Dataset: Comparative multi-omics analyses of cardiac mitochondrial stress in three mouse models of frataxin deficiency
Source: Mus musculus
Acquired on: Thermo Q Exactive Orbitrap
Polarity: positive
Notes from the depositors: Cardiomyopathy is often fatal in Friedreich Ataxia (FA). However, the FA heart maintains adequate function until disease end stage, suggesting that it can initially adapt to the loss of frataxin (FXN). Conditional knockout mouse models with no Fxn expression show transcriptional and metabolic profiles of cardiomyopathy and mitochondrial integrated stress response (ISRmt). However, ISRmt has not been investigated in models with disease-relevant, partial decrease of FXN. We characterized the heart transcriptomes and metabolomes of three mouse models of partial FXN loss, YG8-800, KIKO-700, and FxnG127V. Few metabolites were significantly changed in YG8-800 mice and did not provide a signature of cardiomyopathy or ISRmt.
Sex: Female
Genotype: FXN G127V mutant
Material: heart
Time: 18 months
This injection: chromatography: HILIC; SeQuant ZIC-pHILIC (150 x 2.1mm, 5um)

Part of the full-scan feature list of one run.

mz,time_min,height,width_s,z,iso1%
373.322,7.21,4.3e4,12,-,-
154.072,7.21,4.1e4,17,-,-
274.188,7.21,4.1e4,9,-,-
276.040,7.21,3.9e4,6,-,-
118.398,7.21,2.7e4,11,-,-
136.076,7.23,2.4e5,26,-,-
311.127,7.23,1.6e5,11,-,-
283.114,7.23,8.7e4,12,-,-
181.064,7.23,8.1e4,11,-,-
149.023,7.23,6.0e4,19,-,-
161.071,7.23,5.1e4,7,-,-
324.091,7.23,3.9e4,15,-,-
118.092,7.25,2.3e5,15,-,-
365.228,7.25,1.5e5,9,-,-
367.056,7.25,1.3e5,21,-,-
328.138,7.25,1.0e5,14,-,-
302.109,7.25,4.4e4,10,-,-
203.103,7.25,3.8e4,18,-,-
232.154,7.25,3.7e4,10,-,-
217.080,7.25,3.6e4,9,-,-
133.072,7.27,2.5e5,6,-,-
197.137,7.27,9.7e4,43,-,-
427.078,7.27,8.7e4,20,-,-
372.152,7.27,4.8e4,15,-,-
153.102,7.27,4.5e4,16,-,-
502.158,7.27,4.4e4,11,-,-
137.059,7.27,4.2e4,77,-,-
294.228,7.27,3.5e4,13,-,-
137.041,7.30,1.8e5,11,-,-
85.028,7.30,1.2e5,14,-,-
269.108,7.30,5.8e4,16,-,-
556.143,7.30,4.9e4,12,-,-
114.062,7.30,4.1e4,83,-,-
245.043,7.30,3.8e4,9,-,-
113.060,7.30,3.6e4,15,-,-
354.078,7.30,3.4e4,11,-,-
248.160,7.32,2.6e5,13,1,15
332.164,7.32,1.4e5,25,1,25
308.048,7.32,1.1e5,16,-,-
314.146,7.32,9.2e4,16,-,-
